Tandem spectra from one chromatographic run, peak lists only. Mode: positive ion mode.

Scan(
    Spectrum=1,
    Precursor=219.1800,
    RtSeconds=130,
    peak_mz=[91.058, 105.073, 119.090, 133.104, 203.149, 145.106, 79.057, 77.041, 121.104, 129.074],
    height=[100, 95, 87, 69, 60, 42, 35, 25, 23, 23]
)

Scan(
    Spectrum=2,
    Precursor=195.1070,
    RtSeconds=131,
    peak_mz=[91.058, 77.042, 115.057, 117.074, 79.057, 103.058, 105.074, 83.016, 92.062, 78.048],
    height=[100, 30, 23, 17, 12, 11, 9, 7, 7, 7]
)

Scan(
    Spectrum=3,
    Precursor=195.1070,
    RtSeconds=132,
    peak_mz=[91.058, 77.041, 115.058, 117.073, 103.057, 79.058, 83.017, 105.072, 104.065, 92.061],
    height=[100, 32, 31, 16, 12, 11, 10, 9, 9, 6]
)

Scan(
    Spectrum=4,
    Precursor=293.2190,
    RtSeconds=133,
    peak_mz=[91.058, 105.073, 79.057, 95.089, 93.073, 95.053, 81.074, 107.054, 77.041, 117.073],
    height=[100, 51, 49, 44, 42, 37, 35, 31, 29, 27]
)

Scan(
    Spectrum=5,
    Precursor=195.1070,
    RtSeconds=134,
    peak_mz=[91.057, 77.042, 115.056, 79.056, 103.058, 105.072, 117.074, 138.957, 107.052, 83.016],
    height=[100, 32, 28, 26, 19, 18, 15, 13, 12, 11]
)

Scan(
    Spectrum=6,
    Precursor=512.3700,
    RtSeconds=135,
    peak_mz=[236.154, 512.366, 237.159, 144.106, 494.354, 180.162, 238.167, 167.998, 91.057],
    height=[100, 15, 11, 8, 6, 3, 2, 2, 2]
)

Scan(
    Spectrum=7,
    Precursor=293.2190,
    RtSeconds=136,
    peak_mz=[91.057, 105.073, 93.074, 81.073, 79.057, 95.052, 95.089, 107.053, 119.088, 107.087],
    height=[100, 77, 52, 51, 50, 50, 41, 33, 28, 27]
)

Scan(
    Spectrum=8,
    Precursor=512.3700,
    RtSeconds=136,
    peak_mz=[236.155, 512.368, 237.160, 494.353, 84.086, 144.106, 151.113, 133.099, 234.940, 162.118],
    height=[100, 17, 10, 8, 4, 4, 3, 3, 3, 2]
)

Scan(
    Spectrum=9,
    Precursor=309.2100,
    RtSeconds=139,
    peak_mz=[209.879, 227.892, 95.089, 91.060, 228.893, 250.906, 145.110, 210.874, 245.896, 97.065],
    height=[100, 38, 16, 11, 10, 8, 7, 7, 6, 6]
)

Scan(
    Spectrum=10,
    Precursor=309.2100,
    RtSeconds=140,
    peak_mz=[209.879, 227.890, 210.882, 91.060, 119.083, 245.902, 107.086, 81.075, 93.076, 228.899],
    height=[100, 25, 15, 14, 8, 6, 5, 5, 5, 5]
)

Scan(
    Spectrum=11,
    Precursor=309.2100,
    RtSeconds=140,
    peak_mz=[209.879, 227.889, 210.880, 91.056, 211.881, 105.072, 228.889, 229.885, 145.049, 210.098],
    height=[100, 35, 13, 7, 6, 6, 5, 5, 5, 4]
)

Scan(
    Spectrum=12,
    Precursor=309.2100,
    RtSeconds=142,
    peak_mz=[209.879, 227.889, 210.883, 211.877, 92.057, 228.885, 268.919, 97.079, 93.073, 91.053],
    height=[100, 35, 17, 6, 6, 6, 6, 5, 5, 3]
)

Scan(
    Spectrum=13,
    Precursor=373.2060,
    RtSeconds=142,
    peak_mz=[373.204, 158.086, 159.079, 217.103, 120.083, 223.067, 120.046, 201.042, 159.101, 189.067],
    height=[100, 17, 11, 8, 8, 8, 7, 7, 7, 6]
)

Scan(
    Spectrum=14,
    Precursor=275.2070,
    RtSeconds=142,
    peak_mz=[91.058, 105.073, 119.090, 117.074, 77.042, 93.074, 131.089, 79.057, 145.106, 95.089],
    height=[100, 83, 43, 37, 29, 24, 24, 24, 22, 21]
)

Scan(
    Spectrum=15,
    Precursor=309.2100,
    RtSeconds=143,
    peak_mz=[209.878, 227.891, 210.882, 211.878, 228.896, 250.908, 91.057, 79.058, 192.861, 71.047],
    height=[100, 40, 22, 9, 8, 6, 5, 5, 5, 4]
)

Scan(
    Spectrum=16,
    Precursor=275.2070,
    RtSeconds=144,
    peak_mz=[91.058, 105.073, 119.088, 131.090, 117.072, 79.056, 93.074, 77.042, 81.072, 133.105],
    height=[100, 70, 38, 25, 24, 20, 18, 15, 13, 13]
)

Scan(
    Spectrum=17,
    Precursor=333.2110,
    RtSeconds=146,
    peak_mz=[145.105, 131.088, 258.899, 117.074, 143.092, 155.090, 129.074, 115.061, 157.107, 141.077],
    height=[100, 72, 71, 64, 58, 50, 49, 38, 31, 29]
)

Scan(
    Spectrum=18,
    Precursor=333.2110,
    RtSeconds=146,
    peak_mz=[91.056, 145.105, 105.074, 131.088, 129.073, 117.074, 143.089, 119.089, 159.121, 157.104],
    height=[100, 68, 59, 59, 51, 46, 33, 28, 27, 23]
)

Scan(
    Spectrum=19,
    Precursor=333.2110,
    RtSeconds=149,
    peak_mz=[131.090, 105.074, 91.058, 117.075, 129.073, 119.087, 130.078, 143.090, 157.101, 128.070],
    height=[100, 86, 85, 74, 46, 39, 38, 36, 33, 27]
)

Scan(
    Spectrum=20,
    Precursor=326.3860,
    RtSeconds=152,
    peak_mz=[326.386, 186.227, 209.879, 227.890, 187.231, 245.900, 207.878, 184.209, 210.881, 141.096],
    height=[100, 62, 33, 12, 7, 3, 3, 3, 3, 2]
)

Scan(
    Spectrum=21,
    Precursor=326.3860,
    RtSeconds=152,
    peak_mz=[326.385, 186.226, 209.879, 227.889, 187.230, 184.212, 210.880, 245.900, 141.095, 207.885],
    height=[100, 69, 26, 12, 5, 4, 4, 3, 3, 2]
)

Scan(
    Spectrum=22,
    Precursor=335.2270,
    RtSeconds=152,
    peak_mz=[118.071, 132.086, 276.914, 105.071, 115.054, 145.106, 258.896, 91.059, 77.041, 117.069],
    height=[100, 61, 50, 42, 30, 29, 25, 23, 23, 21]
)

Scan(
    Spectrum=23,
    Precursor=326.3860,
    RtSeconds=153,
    peak_mz=[326.383, 186.226, 209.879, 227.886, 187.231, 210.878, 184.210, 245.899, 207.883, 185.214],
    height=[100, 53, 27, 17, 6, 4, 3, 2, 1, 1]
)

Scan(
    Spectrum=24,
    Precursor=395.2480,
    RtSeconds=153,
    peak_mz=[284.143, 252.074, 91.061, 335.233, 318.879, 233.060, 270.083, 188.147, 170.063, 335.219],
    height=[100, 92, 82, 77, 73, 62, 59, 55, 52, 50]
)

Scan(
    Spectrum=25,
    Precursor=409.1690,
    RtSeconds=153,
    peak_mz=[409.169, 95.090, 237.182, 79.060, 149.027, 352.265, 352.282, 336.702, 253.206, 321.162],
    height=[100, 12, 9, 7, 7, 7, 7, 7, 5, 5]
)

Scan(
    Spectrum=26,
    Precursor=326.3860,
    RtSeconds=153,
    peak_mz=[326.385, 186.226, 209.879, 227.890, 187.229, 245.899, 208.881, 184.116, 184.214, 211.872],
    height=[100, 49, 29, 11, 4, 4, 4, 2, 2, 2]
)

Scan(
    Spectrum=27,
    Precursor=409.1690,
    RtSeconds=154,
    peak_mz=[409.169, 209.156, 148.996, 348.228, 158.095, 174.133, 201.092, 219.089, 302.096, 121.104],
    height=[100, 22, 20, 18, 15, 13, 12, 11, 11, 10]
)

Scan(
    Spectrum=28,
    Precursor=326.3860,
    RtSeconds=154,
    peak_mz=[326.385, 209.879, 186.226, 227.892, 210.882, 187.234, 245.902, 184.211, 228.887, 91.058],
    height=[100, 60, 54, 23, 8, 8, 5, 3, 2, 2]
)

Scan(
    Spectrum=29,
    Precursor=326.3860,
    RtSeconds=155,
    peak_mz=[326.385, 209.879, 186.227, 227.890, 187.229, 210.879, 245.901, 228.897, 184.216, 142.086],
    height=[100, 83, 48, 47, 10, 6, 5, 4, 4, 3]
)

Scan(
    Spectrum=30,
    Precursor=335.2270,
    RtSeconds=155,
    peak_mz=[335.222, 276.899, 118.072, 223.142, 326.375, 258.893, 260.890, 312.173, 158.101, 258.908],
    height=[100, 82, 70, 58, 46, 42, 40, 34, 33, 33]
)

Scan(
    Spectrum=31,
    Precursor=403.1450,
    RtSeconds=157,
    peak_mz=[373.099, 183.031, 374.101, 327.098, 211.022, 330.077, 301.077, 358.077, 355.079, 315.058],
    height=[100, 16, 14, 14, 14, 13, 11, 10, 9, 8]
)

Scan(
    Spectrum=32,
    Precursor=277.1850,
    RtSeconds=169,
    peak_mz=[133.914, 132.906, 91.058, 149.909, 79.058, 93.073, 150.918, 151.924, 179.111, 95.089],
    height=[100, 69, 40, 33, 29, 28, 18, 18, 17, 17]
)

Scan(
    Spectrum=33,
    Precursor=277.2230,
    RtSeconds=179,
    peak_mz=[91.058, 105.072, 79.057, 93.073, 81.074, 95.088, 77.042, 107.089, 133.915, 119.088],
    height=[100, 72, 54, 52, 33, 32, 30, 26, 20, 20]
)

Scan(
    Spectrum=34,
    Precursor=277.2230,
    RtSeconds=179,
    peak_mz=[91.058, 105.073, 93.074, 79.058, 77.042, 81.073, 119.089, 95.089, 107.090, 121.105],
    height=[100, 54, 47, 43, 36, 28, 20, 19, 17, 13]
)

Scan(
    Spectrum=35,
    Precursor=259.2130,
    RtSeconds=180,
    peak_mz=[105.073, 91.057, 79.057, 103.057, 129.074, 93.071, 106.078, 77.042, 131.088, 119.089],
    height=[100, 27, 16, 12, 8, 8, 7, 7, 6, 6]
)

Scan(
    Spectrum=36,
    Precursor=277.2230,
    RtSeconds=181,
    peak_mz=[91.058, 93.073, 79.057, 105.073, 77.042, 95.088, 81.073, 107.089, 119.089, 133.104],
    height=[100, 58, 49, 45, 34, 26, 22, 20, 18, 15]
)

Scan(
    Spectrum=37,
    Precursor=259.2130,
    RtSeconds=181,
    peak_mz=[105.074, 91.057, 103.058, 79.058, 77.042, 129.074, 119.089, 106.079, 81.073, 128.067],
    height=[100, 35, 14, 12, 11, 10, 7, 7, 6, 5]
)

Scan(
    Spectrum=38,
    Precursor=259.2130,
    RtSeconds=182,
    peak_mz=[105.073, 91.058, 79.057, 103.058, 77.041, 106.077, 129.075, 119.089, 117.074, 95.089],
    height=[100, 32, 11, 11, 10, 8, 8, 7, 6, 5]
)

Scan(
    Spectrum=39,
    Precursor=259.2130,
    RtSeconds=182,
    peak_mz=[105.073, 91.057, 79.058, 103.058, 129.073, 106.077, 131.088, 77.042, 81.073, 117.074],
    height=[100, 24, 15, 9, 8, 8, 8, 7, 7, 7]
)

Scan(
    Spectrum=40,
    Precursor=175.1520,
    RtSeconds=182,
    peak_mz=[91.058, 105.074, 77.041, 121.029, 115.059, 65.042, 93.075, 103.059, 149.028, 65.034],
    height=[100, 30, 28, 22, 17, 13, 11, 10, 10, 10]
)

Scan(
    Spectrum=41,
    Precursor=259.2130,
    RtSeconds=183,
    peak_mz=[105.073, 91.057, 79.057, 103.058, 77.043, 129.074, 106.075, 93.074, 145.106, 128.063],
    height=[100, 27, 16, 14, 11, 9, 9, 6, 5, 5]
)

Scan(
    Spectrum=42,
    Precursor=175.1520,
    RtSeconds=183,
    peak_mz=[91.058, 144.086, 105.072, 93.070, 79.058, 106.065, 77.041, 93.038, 117.075, 118.067],
    height=[100, 30, 30, 21, 20, 15, 10, 10, 9, 9]
)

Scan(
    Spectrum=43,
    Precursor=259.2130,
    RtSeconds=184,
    peak_mz=[105.073, 91.057, 103.058, 79.057, 77.041, 129.074, 106.075, 131.090, 119.090, 81.074],
    height=[100, 30, 14, 12, 11, 7, 5, 5, 5, 5]
)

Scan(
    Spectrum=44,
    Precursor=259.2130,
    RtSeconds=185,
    peak_mz=[105.072, 91.056, 79.059, 117.072, 77.040, 93.074, 103.057, 129.073, 79.086, 106.074],
    height=[100, 28, 24, 22, 11, 11, 10, 9, 7, 7]
)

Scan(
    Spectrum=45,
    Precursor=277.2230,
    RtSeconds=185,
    peak_mz=[91.057, 93.072, 79.058, 105.074, 77.042, 81.074, 133.916, 119.091, 149.910, 95.088],
    height=[100, 89, 72, 54, 49, 46, 38, 32, 31, 29]
)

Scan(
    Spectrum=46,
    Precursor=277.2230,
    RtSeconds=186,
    peak_mz=[91.058, 93.074, 79.059, 105.074, 95.088, 107.090, 77.042, 133.915, 81.073, 149.911],
    height=[100, 71, 69, 67, 67, 47, 42, 42, 41, 41]
)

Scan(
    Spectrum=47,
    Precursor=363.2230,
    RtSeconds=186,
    peak_mz=[363.224, 179.086, 260.023, 247.215, 258.908, 287.170, 147.109, 331.219, 248.107, 239.130],
    height=[100, 19, 18, 15, 10, 9, 8, 6, 6, 5]
)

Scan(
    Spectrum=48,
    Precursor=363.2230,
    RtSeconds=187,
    peak_mz=[363.225, 258.911, 134.102, 171.084, 117.076, 91.053, 299.211, 268.119, 287.161, 133.066],
    height=[100, 10, 10, 9, 9, 9, 8, 8, 7, 7]
)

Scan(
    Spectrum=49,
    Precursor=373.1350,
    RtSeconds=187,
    peak_mz=[343.088, 183.034, 344.091, 300.070, 211.029, 271.066, 297.081, 328.065, 135.048, 299.062],
    height=[100, 16, 15, 14, 11, 11, 9, 8, 5, 5]
)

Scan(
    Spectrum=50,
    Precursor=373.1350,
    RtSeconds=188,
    peak_mz=[343.089, 344.092, 183.034, 300.069, 211.029, 328.064, 297.083, 271.066, 135.047, 299.063],
    height=[100, 16, 14, 12, 11, 10, 9, 9, 5, 5]
)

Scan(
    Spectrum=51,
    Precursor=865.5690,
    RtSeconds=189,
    peak_mz=[865.563, 391.202, 435.228, 347.176, 479.254, 303.147, 523.277, 259.119, 436.232, 480.264],
    height=[100, 12, 10, 8, 5, 4, 3, 3, 2, 1]
)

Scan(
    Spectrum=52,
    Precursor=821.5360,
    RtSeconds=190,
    peak_mz=[821.536, 391.201, 347.172, 435.230, 303.148, 479.253, 523.284, 259.116, 349.191, 305.164],
    height=[100, 13, 11, 11, 7, 6, 4, 3, 2, 2]
)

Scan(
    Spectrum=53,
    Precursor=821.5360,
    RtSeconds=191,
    peak_mz=[821.538, 391.202, 347.174, 435.227, 479.257, 303.151, 259.121, 348.181, 523.280, 392.206],
    height=[100, 15, 12, 11, 9, 9, 3, 3, 3, 2]
)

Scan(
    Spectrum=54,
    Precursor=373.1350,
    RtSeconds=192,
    peak_mz=[343.089, 183.034, 300.070, 344.087, 297.083, 211.027, 271.064, 328.068, 282.056, 325.079],
    height=[100, 17, 16, 16, 12, 11, 10, 9, 6, 5]
)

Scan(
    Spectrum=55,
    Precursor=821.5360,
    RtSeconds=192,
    peak_mz=[821.537, 391.200, 347.174, 435.229, 303.148, 479.252, 259.121, 523.277, 436.234, 393.213],
    height=[100, 14, 11, 10, 6, 5, 3, 2, 2, 2]
)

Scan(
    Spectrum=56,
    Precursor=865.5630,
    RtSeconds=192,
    peak_mz=[865.563, 435.227, 391.200, 347.173, 303.146, 479.256, 523.280, 629.437, 349.187, 259.115],
    height=[100, 11, 9, 7, 5, 4, 3, 2, 2, 2]
)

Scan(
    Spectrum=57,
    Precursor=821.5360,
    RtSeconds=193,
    peak_mz=[821.537, 347.175, 391.202, 435.230, 303.147, 479.258, 259.122, 523.281, 436.234, 393.215],
    height=[100, 14, 13, 11, 7, 7, 3, 2, 2, 2]
)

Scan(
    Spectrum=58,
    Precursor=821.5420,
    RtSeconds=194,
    peak_mz=[821.537, 391.200, 347.174, 435.230, 303.148, 479.255, 523.283, 259.124, 392.207, 436.228],
    height=[100, 14, 11, 9, 8, 6, 4, 2, 2, 1]
)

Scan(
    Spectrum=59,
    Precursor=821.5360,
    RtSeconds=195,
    peak_mz=[821.536, 391.201, 347.174, 435.227, 303.148, 479.254, 523.283, 259.124, 611.333, 348.180],
    height=[100, 13, 10, 10, 7, 6, 5, 3, 2, 2]
)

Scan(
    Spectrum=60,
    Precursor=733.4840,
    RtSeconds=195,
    peak_mz=[733.484, 303.148, 391.202, 347.176, 435.227, 259.122, 523.286, 348.172, 393.215, 392.207],
    height=[100, 21, 18, 17, 11, 10, 6, 4, 3, 3]
)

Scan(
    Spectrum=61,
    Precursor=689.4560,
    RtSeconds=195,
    peak_mz=[689.456, 347.175, 303.149, 259.120, 391.202, 305.162, 479.253, 349.197, 261.138, 215.095],
    height=[100, 27, 22, 22, 20, 5, 5, 4, 4, 4]
)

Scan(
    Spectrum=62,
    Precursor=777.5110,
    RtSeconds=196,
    peak_mz=[777.510, 347.175, 391.203, 435.227, 303.149, 479.256, 259.122, 392.203, 305.163, 261.135],
    height=[100, 19, 16, 13, 11, 6, 5, 3, 2, 2]
)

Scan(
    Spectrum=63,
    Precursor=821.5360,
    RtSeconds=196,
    peak_mz=[821.537, 391.204, 347.174, 479.257, 303.149, 435.229, 523.284, 259.117, 611.337, 393.216],
    height=[100, 16, 14, 11, 10, 7, 5, 4, 3, 3]
)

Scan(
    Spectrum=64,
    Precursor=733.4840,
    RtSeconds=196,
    peak_mz=[733.483, 347.175, 391.202, 303.146, 435.230, 259.123, 393.216, 523.282, 349.191, 305.159],
    height=[100, 24, 19, 18, 13, 8, 5, 5, 3, 3]
)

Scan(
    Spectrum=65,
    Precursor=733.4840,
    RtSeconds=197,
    peak_mz=[733.484, 347.175, 391.201, 303.148, 435.228, 259.122, 261.134, 349.184, 523.284, 393.217],
    height=[100, 20, 20, 16, 11, 9, 4, 3, 3, 3]
)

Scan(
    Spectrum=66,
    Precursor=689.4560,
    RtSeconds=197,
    peak_mz=[689.458, 347.175, 303.148, 391.199, 259.122, 479.254, 305.159, 261.137, 348.173, 349.193],
    height=[100, 35, 23, 19, 16, 15, 6, 6, 3, 3]
)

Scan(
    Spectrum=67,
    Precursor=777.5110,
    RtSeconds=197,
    peak_mz=[777.510, 347.176, 391.201, 303.150, 435.230, 259.122, 479.252, 567.306, 523.286, 305.162],
    height=[100, 18, 14, 11, 10, 6, 5, 3, 3, 2]
)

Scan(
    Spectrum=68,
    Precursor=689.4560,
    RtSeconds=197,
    peak_mz=[689.456, 303.149, 347.172, 259.120, 391.202, 479.255, 215.097, 261.138, 349.190, 305.162],
    height=[100, 29, 29, 20, 19, 18, 8, 5, 4, 4]
)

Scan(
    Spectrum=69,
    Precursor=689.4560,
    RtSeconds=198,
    peak_mz=[689.457, 347.175, 303.147, 391.203, 259.122, 479.253, 215.090, 348.182, 261.136, 305.168],
    height=[100, 32, 25, 18, 17, 10, 6, 4, 3, 3]
)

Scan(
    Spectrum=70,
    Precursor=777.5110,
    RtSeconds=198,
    peak_mz=[777.512, 435.230, 347.174, 391.202, 523.282, 567.312, 303.150, 479.252, 524.280, 568.306],
    height=[100, 13, 13, 10, 8, 8, 7, 4, 3, 3]
)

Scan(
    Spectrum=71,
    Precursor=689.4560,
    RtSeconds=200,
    peak_mz=[689.456, 347.174, 303.148, 391.202, 259.121, 349.189, 348.176, 392.201, 305.165, 215.095],
    height=[100, 30, 27, 20, 14, 6, 5, 5, 5, 4]
)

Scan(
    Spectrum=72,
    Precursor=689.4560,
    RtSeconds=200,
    peak_mz=[689.457, 347.176, 391.203, 303.149, 259.121, 349.190, 261.136, 479.249, 435.229, 393.214],
    height=[100, 29, 24, 23, 18, 7, 7, 5, 5, 5]
)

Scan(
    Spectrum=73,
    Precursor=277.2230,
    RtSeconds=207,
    peak_mz=[91.058, 79.057, 132.908, 93.073, 77.042, 149.912, 133.917, 105.075, 107.089, 167.924],
    height=[100, 58, 48, 48, 45, 45, 40, 39, 29, 27]
)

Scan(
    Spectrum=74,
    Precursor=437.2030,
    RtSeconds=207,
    peak_mz=[437.205, 209.139, 131.079, 262.132, 162.122, 99.029, 270.289, 169.073, 183.165, 215.034],
    height=[100, 17, 16, 10, 9, 9, 8, 8, 8, 8]
)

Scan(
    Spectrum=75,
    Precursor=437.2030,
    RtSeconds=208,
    peak_mz=[437.202, 86.100, 189.076, 115.057, 221.167, 133.101, 158.102, 210.145, 257.215, 152.078],
    height=[100, 14, 12, 9, 9, 8, 8, 7, 7, 7]
)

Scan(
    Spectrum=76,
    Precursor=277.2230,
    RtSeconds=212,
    peak_mz=[91.058, 93.072, 79.057, 77.042, 81.073, 105.073, 88.025, 107.089, 133.915, 119.089],
    height=[100, 76, 49, 34, 30, 30, 24, 23, 22, 12]
)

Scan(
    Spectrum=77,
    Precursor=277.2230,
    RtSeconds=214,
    peak_mz=[91.057, 93.073, 79.058, 77.043, 81.074, 95.089, 105.074, 107.090, 121.104, 133.914],
    height=[100, 73, 71, 51, 40, 30, 29, 27, 25, 22]
)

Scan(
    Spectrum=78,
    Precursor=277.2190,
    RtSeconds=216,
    peak_mz=[133.916, 132.907, 93.074, 150.917, 91.058, 77.041, 149.910, 121.101, 151.923, 80.061],
    height=[100, 98, 70, 56, 51, 48, 44, 38, 31, 31]
)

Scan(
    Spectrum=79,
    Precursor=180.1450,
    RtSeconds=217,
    peak_mz=[123.071, 94.068, 82.069, 77.043, 80.054, 122.066, 117.064, 152.063, 138.068, 105.058],
    height=[100, 77, 27, 16, 15, 14, 9, 7, 6, 6]
)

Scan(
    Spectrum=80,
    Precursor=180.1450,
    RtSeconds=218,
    peak_mz=[123.072, 122.065, 80.052, 94.068, 78.987, 94.077, 117.063, 82.069, 180.142, 152.074],
    height=[100, 38, 22, 22, 16, 16, 14, 13, 13, 10]
)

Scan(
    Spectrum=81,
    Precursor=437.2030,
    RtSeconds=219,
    peak_mz=[437.204, 283.962, 174.133, 186.130, 173.103, 171.113, 213.133, 271.168, 296.209, 323.166],
    height=[100, 13, 10, 7, 7, 6, 6, 6, 5, 5]
)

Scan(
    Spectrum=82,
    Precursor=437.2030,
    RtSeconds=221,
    peak_mz=[437.201, 237.059, 285.164, 257.078, 116.055, 211.025, 133.988, 303.125, 147.106, 283.964],
    height=[100, 22, 13, 11, 9, 9, 9, 9, 9, 9]
)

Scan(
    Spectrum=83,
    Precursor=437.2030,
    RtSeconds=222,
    peak_mz=[437.199, 173.098, 174.132, 339.202, 186.135, 342.135, 124.041, 148.005, 151.025, 277.112],
    height=[100, 14, 13, 11, 8, 8, 8, 8, 7, 6]
)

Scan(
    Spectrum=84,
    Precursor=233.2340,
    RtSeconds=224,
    peak_mz=[93.073, 77.042, 79.058, 91.058, 121.105, 67.058, 105.073, 81.074, 135.120, 95.087],
    height=[100, 69, 69, 60, 45, 26, 21, 18, 17, 16]
)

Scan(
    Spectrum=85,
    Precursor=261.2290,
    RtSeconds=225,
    peak_mz=[91.057, 79.058, 93.073, 107.089, 149.100, 105.073, 95.090, 77.042, 81.073, 131.090],
    height=[100, 74, 70, 48, 47, 41, 35, 34, 30, 25]
)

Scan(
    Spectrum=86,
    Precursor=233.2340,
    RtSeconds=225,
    peak_mz=[93.073, 79.057, 91.058, 77.042, 107.089, 121.105, 81.073, 67.058, 95.088, 135.119],
    height=[100, 85, 72, 70, 31, 29, 28, 25, 17, 15]
)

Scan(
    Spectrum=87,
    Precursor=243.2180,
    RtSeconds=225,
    peak_mz=[91.057, 131.089, 145.106, 117.072, 105.074, 129.072, 119.090, 79.057, 93.073, 115.059],
    height=[100, 61, 49, 46, 41, 37, 31, 27, 27, 20]
)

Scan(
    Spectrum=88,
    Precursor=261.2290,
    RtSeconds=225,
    peak_mz=[91.058, 93.073, 79.057, 149.100, 105.073, 81.073, 107.089, 77.043, 95.089, 131.090],
    height=[100, 62, 61, 43, 39, 34, 32, 30, 29, 27]
)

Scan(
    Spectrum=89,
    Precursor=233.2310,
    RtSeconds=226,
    peak_mz=[93.074, 91.058, 79.058, 77.042, 121.105, 81.074, 95.089, 107.089, 67.057, 135.122],
    height=[100, 88, 78, 57, 43, 27, 24, 16, 15, 14]
)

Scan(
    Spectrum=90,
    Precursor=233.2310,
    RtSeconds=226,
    peak_mz=[93.073, 79.058, 91.058, 77.042, 121.106, 95.090, 81.074, 67.058, 107.088, 135.122],
    height=[100, 61, 60, 48, 36, 30, 25, 21, 20, 12]
)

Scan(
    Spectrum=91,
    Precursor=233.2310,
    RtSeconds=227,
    peak_mz=[93.073, 91.057, 79.058, 77.042, 121.106, 107.091, 81.074, 105.074, 95.089, 67.056],
    height=[100, 68, 66, 54, 47, 26, 25, 18, 16, 16]
)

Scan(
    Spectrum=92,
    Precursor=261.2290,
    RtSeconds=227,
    peak_mz=[91.057, 93.073, 79.058, 149.100, 107.088, 105.074, 81.075, 77.043, 131.086, 121.105],
    height=[100, 70, 60, 44, 43, 39, 36, 35, 29, 27]
)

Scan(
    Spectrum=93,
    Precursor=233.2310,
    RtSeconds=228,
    peak_mz=[93.074, 79.058, 91.057, 77.040, 121.107, 107.089, 81.073, 95.089, 192.089, 135.120],
    height=[100, 72, 55, 53, 30, 29, 21, 20, 10, 10]
)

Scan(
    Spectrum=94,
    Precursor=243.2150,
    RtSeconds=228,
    peak_mz=[131.087, 105.074, 91.057, 146.106, 117.073, 106.077, 145.106, 133.104, 79.058, 128.067],
    height=[100, 42, 42, 29, 28, 27, 21, 17, 14, 13]
)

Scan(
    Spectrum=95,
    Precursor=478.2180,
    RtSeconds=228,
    peak_mz=[167.998, 174.134, 163.112, 175.136, 91.056, 169.995, 132.084, 136.025, 168.999, 348.115],
    height=[100, 84, 24, 14, 13, 13, 11, 9, 8, 8]
)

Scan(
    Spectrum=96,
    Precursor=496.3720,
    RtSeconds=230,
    peak_mz=[236.155, 167.998, 237.156, 496.373, 168.998, 81.073, 478.367, 144.108, 479.364, 95.090],
    height=[100, 41, 11, 6, 5, 4, 4, 4, 4, 4]
)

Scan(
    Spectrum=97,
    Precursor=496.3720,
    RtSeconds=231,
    peak_mz=[236.155, 167.997, 237.156, 496.379, 81.072, 144.106, 478.364, 88.080, 242.255, 93.074],
    height=[100, 27, 12, 10, 8, 5, 5, 5, 4, 4]
)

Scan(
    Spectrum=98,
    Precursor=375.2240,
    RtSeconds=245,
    peak_mz=[315.193, 375.223, 317.197, 135.104, 334.243, 235.141, 215.083, 163.043, 179.148, 151.121],
    height=[100, 96, 56, 25, 18, 18, 17, 16, 15, 14]
)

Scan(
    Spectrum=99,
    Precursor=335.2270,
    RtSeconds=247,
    peak_mz=[162.096, 135.085, 258.911, 106.069, 134.099, 159.100, 305.172, 158.103, 263.121, 320.192],
    height=[100, 72, 50, 46, 39, 31, 29, 27, 19, 17]
)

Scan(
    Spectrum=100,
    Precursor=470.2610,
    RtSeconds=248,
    peak_mz=[236.155, 222.098, 340.162, 262.126, 470.257, 452.255, 322.150, 91.056, 182.094, 132.050],
    height=[100, 25, 20, 18, 17, 14, 12, 11, 11, 11]
)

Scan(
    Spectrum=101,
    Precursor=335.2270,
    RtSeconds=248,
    peak_mz=[162.096, 135.084, 106.070, 134.096, 276.905, 305.171, 319.177, 289.141, 258.897, 258.917],
    height=[100, 91, 85, 53, 51, 51, 29, 19, 18, 17]
)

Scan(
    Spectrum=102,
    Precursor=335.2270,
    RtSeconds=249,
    peak_mz=[162.096, 134.104, 305.173, 135.083, 304.167, 144.086, 276.900, 290.140, 199.139, 303.158],
    height=[100, 51, 50, 41, 36, 35, 34, 33, 28, 27]
)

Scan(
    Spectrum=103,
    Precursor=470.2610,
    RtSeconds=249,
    peak_mz=[236.156, 470.263, 196.081, 324.165, 148.044, 182.064, 132.047, 452.259, 131.085, 416.230],
    height=[100, 26, 20, 15, 15, 15, 13, 13, 10, 10]
)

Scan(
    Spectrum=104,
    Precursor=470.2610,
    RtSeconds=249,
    peak_mz=[236.155, 144.104, 226.088, 470.256, 340.170, 117.074, 254.127, 209.089, 424.247, 182.062],
    height=[100, 22, 20, 20, 19, 18, 13, 13, 12, 11]
)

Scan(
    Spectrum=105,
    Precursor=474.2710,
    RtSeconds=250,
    peak_mz=[474.273, 456.262, 161.100, 458.246, 330.191, 457.263, 428.272, 294.155, 440.228, 459.247],
    height=[100, 53, 41, 33, 20, 18, 17, 12, 11, 10]
)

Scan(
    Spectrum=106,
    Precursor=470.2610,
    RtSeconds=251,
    peak_mz=[236.157, 144.108, 470.254, 120.048, 158.061, 196.078, 452.246, 222.099, 130.031, 199.068],
    height=[100, 41, 32, 28, 27, 24, 23, 22, 22, 21]
)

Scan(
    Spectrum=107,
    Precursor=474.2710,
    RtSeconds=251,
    peak_mz=[474.274, 456.259, 161.099, 330.195, 458.248, 457.269, 440.236, 322.150, 294.152, 400.201],
    height=[100, 61, 45, 27, 22, 14, 14, 9, 9, 7]
)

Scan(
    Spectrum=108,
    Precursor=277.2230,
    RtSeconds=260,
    peak_mz=[91.057, 93.074, 77.043, 105.073, 107.088, 79.057, 81.072, 132.908, 121.104, 133.916],
    height=[100, 80, 53, 45, 42, 40, 36, 25, 24, 24]
)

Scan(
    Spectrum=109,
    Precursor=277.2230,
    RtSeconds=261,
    peak_mz=[91.057, 79.057, 105.073, 93.074, 107.088, 77.042, 132.907, 133.915, 95.089, 81.073],
    height=[100, 85, 74, 73, 67, 42, 37, 34, 30, 29]
)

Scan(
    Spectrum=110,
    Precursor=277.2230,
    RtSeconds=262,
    peak_mz=[93.074, 79.058, 91.059, 105.073, 81.074, 77.043, 133.917, 95.089, 107.089, 132.907],
    height=[100, 79, 77, 44, 37, 37, 37, 36, 31, 30]
)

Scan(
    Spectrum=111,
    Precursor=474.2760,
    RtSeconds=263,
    peak_mz=[474.272, 135.048, 456.263, 400.198, 418.211, 457.268, 292.140, 372.202, 458.246, 274.131],
    height=[100, 76, 43, 35, 19, 17, 16, 15, 13, 12]
)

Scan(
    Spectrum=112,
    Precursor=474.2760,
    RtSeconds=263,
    peak_mz=[474.275, 135.048, 456.262, 400.199, 418.210, 372.206, 264.147, 292.140, 458.247, 121.069],
    height=[100, 58, 54, 30, 26, 17, 15, 15, 12, 12]
)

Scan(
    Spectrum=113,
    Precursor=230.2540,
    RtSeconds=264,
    peak_mz=[151.045, 95.051, 77.043, 108.026, 152.054, 105.037, 150.922, 78.044, 206.095, 123.045],
    height=[100, 53, 30, 21, 13, 13, 12, 8, 7, 7]
)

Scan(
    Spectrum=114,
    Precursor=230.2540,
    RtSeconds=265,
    peak_mz=[151.044, 77.043, 95.053, 105.036, 108.023, 152.049, 96.056, 123.049, 106.042, 109.028],
    height=[100, 29, 25, 20, 15, 11, 9, 7, 4, 2]
)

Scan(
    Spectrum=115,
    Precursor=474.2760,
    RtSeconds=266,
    peak_mz=[474.280, 135.049, 456.269, 274.130, 372.201, 292.139, 401.208, 275.125, 428.270, 457.271],
    height=[100, 89, 55, 27, 26, 25, 25, 25, 22, 21]
)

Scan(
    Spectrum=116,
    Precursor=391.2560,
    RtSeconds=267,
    peak_mz=[391.256, 333.209, 184.074, 319.211, 228.160, 267.037, 124.081, 149.030, 244.085, 273.152],
    height=[100, 24, 17, 14, 13, 13, 12, 12, 12, 12]
)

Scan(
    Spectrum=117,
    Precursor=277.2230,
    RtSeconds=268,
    peak_mz=[91.058, 93.073, 79.057, 77.042, 107.089, 105.073, 81.073, 121.105, 95.089, 119.090],
    height=[100, 89, 68, 58, 25, 21, 18, 11, 11, 8]
)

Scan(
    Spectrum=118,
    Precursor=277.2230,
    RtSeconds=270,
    peak_mz=[91.058, 93.073, 79.058, 77.042, 107.089, 105.073, 81.073, 95.088, 121.104, 135.120],
    height=[100, 87, 66, 60, 24, 22, 15, 12, 9, 7]
)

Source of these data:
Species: Gaeumannomyces graminis
Acquired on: Xevo G2 Q-Tof
Preparation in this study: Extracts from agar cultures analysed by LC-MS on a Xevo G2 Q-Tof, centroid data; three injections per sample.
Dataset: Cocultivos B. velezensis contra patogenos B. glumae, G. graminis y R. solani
